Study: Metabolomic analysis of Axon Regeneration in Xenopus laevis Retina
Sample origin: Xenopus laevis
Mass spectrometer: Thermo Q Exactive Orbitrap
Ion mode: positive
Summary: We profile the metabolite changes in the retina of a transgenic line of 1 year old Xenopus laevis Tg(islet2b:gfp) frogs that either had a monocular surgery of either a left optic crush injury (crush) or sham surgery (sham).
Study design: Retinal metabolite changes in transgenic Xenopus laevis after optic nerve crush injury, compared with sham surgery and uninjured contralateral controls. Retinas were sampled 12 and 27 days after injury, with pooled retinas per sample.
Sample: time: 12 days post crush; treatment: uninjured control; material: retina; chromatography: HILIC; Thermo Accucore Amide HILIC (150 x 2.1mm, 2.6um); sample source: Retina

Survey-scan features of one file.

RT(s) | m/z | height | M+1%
44 | 329.1930 | 2.0e5 | -
44 | 252.1438 | 2.0e5 | -
44 | 460.2754 | 2.0e5 | -
44 | 499.2212 | 2.0e5 | -
44 | 466.4098 | 1.9e5 | -
44 | 604.4410 | 1.9e5 | -
44 | 830.5021 | 1.9e5 | -
44 | 134.0962 | 1.9e5 | -
44 | 342.2115 | 1.9e5 | -
44 | 441.1759 | 1.9e5 | -
44 | 590.4253 | 1.9e5 | -
44 | 339.1291 | 1.8e5 | -
44 | 708.5100 | 1.8e5 | -
44 | 502.3725 | 1.7e5 | -
44 | 386.2376 | 1.7e5 | -
44 | 355.1145 | 1.6e5 | -
44 | 101.1077 | 1.6e5 | -
44 | 634.4509 | 1.5e5 | -
44 | 376.3569 | 1.5e5 | -
44 | 355.2812 | 1.5e5 | -
44 | 420.3311 | 1.5e5 | -
44 | 638.4023 | 1.5e5 | -
50 | 88.1125 | 7.8e5 | -
50 | 87.1002 | 2.8e5 | -
51 | 393.2850 | 6.1e5 | 24
51 | 421.3163 | 4.3e5 | 27
51 | 79.9902 | 2.8e5 | -
51 | 433.2792 | 1.6e5 | 20
56 | 146.1173 | 1.2e6 | -
56 | 144.9820 | 2.2e5 | -
56 | 132.1018 | 1.5e5 | -
61 | 105.1106 | 1.4e6 | -
61 | 113.1075 | 9.5e5 | -
61 | 87.1003 | 8.1e5 | -
61 | 79.9903 | 8.0e5 | -
61 | 180.0588 | 6.9e5 | -
61 | 167.1541 | 5.0e5 | -
61 | 443.3333 | 4.1e5 | 19
61 | 179.0635 | 3.7e5 | -
61 | 282.3151 | 3.6e5 | -
